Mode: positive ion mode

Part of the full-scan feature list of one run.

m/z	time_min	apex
620.621	16.47	4.5e1
565.548	16.47	2.2e1
243.889	16.47	1.8e1
549.518	16.47	1.6e1
713.671	16.47	8.1e0
524.527	16.48	3.7e1
650.645	16.48	3.2e1
182.195	16.48	3.0e1
111.526	16.49	1.8e1
615.578	16.49	1.1e1
622.629	16.50	3.9e1
604.589	16.50	3.7e1
621.607	16.50	2.7e1
512.516	16.50	2.7e1
574.547	16.50	2.5e1
646.623	16.50	2.5e1
223.987	16.50	1.4e1
573.496	16.50	1.4e1
484.494	16.50	1.3e1
157.087	16.50	8.1e0
536.517	16.51	3.2e1
586.539	16.51	1.6e1
505.437	16.51	1.3e1
563.538	16.51	2.8e1
559.488	16.51	1.2e1
185.105	16.51	7.1e0
494.469	16.52	2.5e1
633.616	16.52	2.5e1
453.785	16.52	2.4e1
647.616	16.52	2.0e1
546.512	16.52	1.7e1
112.021	16.53	3.6e1
554.558	16.53	3.5e1
103.961	16.53	2.9e1
540.560	16.53	2.8e1
536.525	16.53	2.7e1
644.624	16.53	2.6e1
638.659	16.53	2.5e1
595.594	16.53	2.3e1
583.595	16.53	2.1e1
715.187	16.53	1.6e1
602.574	16.54	2.9e1
644.606	16.54	2.5e1
555.581	16.54	1.3e1
229.146	16.54	1.3e1
224.998	16.54	8.1e0
678.671	16.55	2.5e1
570.478	16.55	1.4e1
732.735	16.55	1.2e1
102.129	16.56	4.3e1
662.670	16.56	2.7e1
668.609	16.56	9.1e0
100.512	16.57	1.9e1
718.725	16.57	1.2e1
124.092	16.57	1.1e1
532.482	16.57	2.1e1
679.692	16.57	1.9e1
645.617	16.57	1.9e1
494.462	16.57	1.8e1
613.549	16.57	1.6e1
564.551	16.58	3.9e1
636.640	16.58	3.7e1
273.172	16.58	3.6e1
609.626	16.58	2.3e1
509.486	16.58	1.7e1
927.241	16.58	1.3e1
738.679	16.58	9.1e0
147.938	16.58	8.1e0
648.638	16.59	3.3e1
569.578	16.59	2.8e1
591.565	16.59	2.0e1
720.757	16.59	1.0e1
538.535	16.60	3.8e1
582.597	16.60	3.6e1
610.199	16.60	2.6e1
602.563	16.60	2.6e1
576.546	16.61	3.3e1
607.598	16.61	2.8e1
574.538	16.61	2.0e1
560.523	16.61	1.9e1
496.480	16.61	1.8e1
556.581	16.62	2.5e1
659.635	16.62	1.7e1
513.528	16.62	1.1e1
580.587	16.62	4.7e1
634.629	16.62	3.8e1
660.652	16.62	2.7e1
567.569	16.62	2.3e1
628.581	16.62	2.2e1
570.602	16.62	1.4e1
639.655	16.62	1.1e1
157.087	16.62	9.1e0
632.612	16.63	4.3e1
676.671	16.63	2.3e1
520.483	16.63	1.9e1
546.497	16.63	1.8e1
687.646	16.63	1.2e1
589.566	16.64	1.6e1
684.634	16.64	1.3e1
578.570	16.65	4.3e1
510.510	16.65	2.8e1
261.152	16.65	2.5e1
584.506	16.65	1.3e1
493.452	16.65	9.8e0
746.760	16.65	7.1e0
610.627	16.66	3.3e1
664.677	16.66	2.4e1
110.022	16.66	1.9e1
631.590	16.66	1.7e1
443.332	16.66	1.4e1
142.103	16.66	9.1e0
621.616	16.67	2.8e1
603.572	16.67	1.9e1
518.475	16.67	1.3e1
483.456	16.67	7.2e0
472.497	16.67	6.1e0
636.648	16.68	3.7e1
650.654	16.68	2.7e1
184.993	16.68	2.4e1
605.591	16.68	1.8e1
630.599	16.68	3.1e1
674.659	16.68	2.8e1
601.552	16.69	1.8e1
673.649	16.69	1.6e1
102.132	16.70	4.7e1
538.540	16.70	3.5e1
666.669	16.70	2.2e1
494.464	16.70	1.9e1
542.575	16.70	1.9e1
619.443	16.70	1.7e1
704.691	16.70	1.5e1
702.697	16.70	1.5e1
257.146	16.70	1.2e1
578.556	16.71	3.9e1
650.668	16.71	2.8e1
536.525	16.71	2.8e1
677.679	16.71	1.4e1
710.679	16.71	1.1e1
690.687	16.72	1.6e1
553.555	16.73	2.6e1
672.625	16.73	2.1e1
105.959	16.73	1.6e1
498.508	16.73	1.5e1
534.513	16.73	2.4e1
583.601	16.73	2.2e1
698.664	16.73	1.8e1
532.494	16.73	1.5e1
549.512	16.73	1.4e1
525.528	16.73	1.3e1
594.598	16.74	4.6e1
606.593	16.74	4.6e1
660.640	16.74	2.8e1
612.620	16.74	2.2e1
649.640	16.74	2.1e1
658.640	16.74	1.8e1
521.473	16.74	1.6e1
523.498	16.74	1.4e1
453.786	16.74	8.1e0
620.609	16.75	4.4e1
392.304	16.75	3.4e1
217.114	16.75	2.4e1
259.163	16.75	1.7e1
603.586	16.75	1.4e1
149.939	16.75	1.0e1
538.528	16.76	3.3e1
567.568	16.76	2.1e1
700.677	16.76	1.9e1
535.504	16.76	1.6e1
521.494	16.76	1.5e1
705.712	16.76	1.1e1
604.587	16.77	3.4e1
540.551	16.77	3.2e1
648.635	16.77	3.1e1
547.498	16.77	1.3e1
610.622	16.78	3.0e1
616.583	16.78	3.0e1
407.347	16.78	6.2e0
636.649	16.79	4.2e1
554.574	16.79	3.8e1
591.576	16.79	2.0e1
572.520	16.79	1.7e1
589.543	16.79	1.5e1
545.482	16.79	1.2e1
541.127	16.79	3.9e1
576.544	16.79	3.7e1
149.032	16.79	2.9e1
520.482	16.79	1.8e1
670.643	16.79	1.7e1
552.551	16.80	4.6e1
634.633	16.80	4.4e1
102.133	16.80	4.2e1
646.630	16.80	3.5e1
581.585	16.80	2.6e1
651.675	16.80	2.6e1
597.607	16.80	2.3e1
600.559	16.80	1.6e1
422.341	16.80	1.1e1
566.567	16.81	4.7e1
392.295	16.81	2.4e1
550.184	16.81	2.2e1
535.508	16.81	1.4e1
679.700	16.81	1.3e1
659.637	16.81	1.2e1
543.454	16.81	8.5e0
667.694	16.81	7.1e0
588.559	16.82	3.3e1
510.505	16.82	2.5e1
579.560	16.82	2.4e1
674.660	16.82	2.3e1
511.498	16.82	1.7e1
509.490	16.82	1.5e1
629.585	16.82	1.1e1
279.165	16.82	1.0e1
217.109	16.83	2.5e1
676.668	16.83	2.3e1
678.684	16.83	2.2e1
173.081	16.83	9.1e0
273.176	16.84	4.2e1
662.660	16.84	3.6e1
550.527	16.84	3.4e1
548.532	16.84	2.6e1
551.534	16.84	2.5e1
674.672	16.84	2.2e1
406.332	16.84	1.6e1
546.495	16.84	1.6e1
497.482	16.84	1.2e1
602.569	16.84	3.0e1
635.637	16.84	2.5e1
669.603	16.84	6.1e0
538.540	16.85	4.2e1
564.555	16.85	4.1e1
568.586	16.85	3.8e1
576.559	16.85	3.4e1
623.628	16.85	2.3e1
712.681	16.85	1.4e1
112.117	16.85	7.1e0
536.524	16.86	3.3e1
540.552	16.86	2.9e1
600.539	16.86	1.7e1
625.649	16.86	1.2e1
171.150	16.86	1.2e1
590.568	16.87	3.7e1
524.522	16.87	3.2e1
593.585	16.87	2.9e1
631.602	16.87	1.8e1
139.991	16.87	1.3e1
727.648	16.87	7.1e0
578.558	16.88	4.3e1
563.521	16.88	1.8e1
158.967	16.88	1.4e1
136.024	16.88	1.2e1
491.428	16.88	9.9e0
644.615	16.89	2.8e1
522.506	16.89	2.5e1
406.340	16.89	1.9e1
549.519	16.89	1.7e1
570.457	16.89	1.5e1
512.518	16.90	2.3e1
567.575	16.90	2.2e1
102.131	16.90	4.5e1
660.652	16.90	3.0e1
616.568	16.90	2.9e1
141.964	16.90	2.5e1
583.598	16.90	1.8e1
659.623	16.90	1.6e1
301.157	16.90	1.2e1
505.474	16.90	1.0e1
315.183	16.90	7.1e0
582.602	16.91	3.9e1
550.536	16.91	3.8e1
630.594	16.91	3.2e1
217.115	16.92	2.1e1
690.703	16.92	1.7e1
399.307	16.92	1.6e1
456.461	16.92	1.2e1
607.590	16.93	2.7e1
586.524	16.93	2.4e1
617.603	16.93	1.7e1
651.667	16.93	1.4e1
596.612	16.94	4.5e1
632.611	16.94	4.2e1
646.626	16.94	3.7e1
229.140	16.94	1.5e1
182.191	16.95	3.1e1
602.573	16.95	3.1e1
644.625	16.95	2.5e1
494.478	16.95	1.0e1
157.085	16.95	9.1e0
600.563	16.95	2.0e1
508.486	16.95	1.9e1
528.550	16.96	1.4e1
527.539	16.96	1.0e1
112.019	16.96	8.0e0
698.664	16.97	2.2e1
597.620	16.97	1.8e1
340.519	16.97	1.8e1
129.991	16.97	1.6e1
629.577	16.97	1.0e1
545.477	16.98	2.0e1
531.374	16.98	1.3e1
360.329	16.99	4.3e1
105.957	16.99	1.2e1
354.321	16.99	1.1e1
211.174	17.00	2.7e1
504.470	17.00	9.1e0
390.295	17.00	7.1e0
422.377	17.01	8.4e0
354.295	17.01	8.1e0
294.174	17.01	1.1e1
674.648	17.02	2.6e1
129.995	17.02	2.0e1
567.563	17.03	2.9e1
690.680	17.03	2.2e1
619.448	17.03	1.7e1
689.678	17.03	1.4e1
562.533	17.04	4.1e1
621.617	17.04	3.3e1
570.599	17.04	2.1e1
537.521	17.04	2.0e1
639.642	17.04	1.5e1
714.691	17.05	1.8e1
523.512	17.05	1.4e1
554.563	17.06	4.2e1
538.527	17.06	3.5e1
574.522	17.06	2.6e1
688.675	17.06	2.4e1
643.587	17.06	1.8e1
558.509	17.06	1.6e1
563.550	17.06	1.9e1
704.705	17.06	1.6e1
536.524	17.07	3.4e1
577.551	17.07	3.2e1
597.602	17.07	2.2e1
498.501	17.07	2.1e1
549.516	17.07	2.0e1
444.343	17.07	1.6e1
124.091	17.07	1.0e1
658.622	17.08	3.6e1
730.709	17.08	2.0e1
603.575	17.08	1.9e1
732.730	17.09	1.1e1
524.519	17.10	3.7e1
518.475	17.10	2.4e1
504.450	17.10	2.2e1
539.546	17.10	2.2e1
615.573	17.10	1.4e1
182.196	17.11	4.3e1
664.663	17.11	4.0e1
587.531	17.11	2.2e1
569.587	17.11	2.2e1
707.716	17.11	1.8e1
450.408	17.11	7.3e0
591.569	17.12	3.2e1
558.516	17.12	2.4e1
742.496	17.12	3.5e1
419.316	17.12	3.4e1
546.496	17.12	2.8e1
684.639	17.12	2.3e1
229.148	17.12	2.2e1
498.514	17.12	2.2e1
696.667	17.12	2.0e1
111.021	17.12	2.0e1
507.473	17.12	1.8e1
674.659	17.13	3.8e1
619.589	17.13	3.0e1
687.463	17.13	2.3e1
563.550	17.13	2.2e1
510.508	17.14	2.7e1
743.510	17.14	2.2e1
406.329	17.14	2.0e1
651.667	17.15	3.3e1
680.699	17.15	2.7e1
563.529	17.15	2.5e1
675.635	17.15	2.2e1
548.520	17.16	3.8e1
623.623	17.16	3.2e1
702.680	17.16	2.4e1
355.294	17.16	2.3e1
694.700	17.16	2.0e1
259.164	17.16	1.5e1
691.687	17.16	1.4e1
170.104	17.16	1.2e1
340.345	17.16	9.1e0
664.677	17.17	4.2e1
686.664	17.17	3.6e1
652.674	17.17	3.3e1
686.216	17.17	2.3e1
419.324	17.17	3.2e1
614.552	17.17	3.1e1
103.959	17.17	2.8e1
129.991	17.17	2.6e1
645.618	17.17	2.5e1
718.729	17.17	2.0e1
699.221	17.17	1.6e1
136.025	17.17	1.3e1
488.352	17.17	1.3e1
149.936	17.17	1.0e1
650.648	17.18	4.5e1
602.568	17.18	3.3e1
575.545	17.18	2.7e1
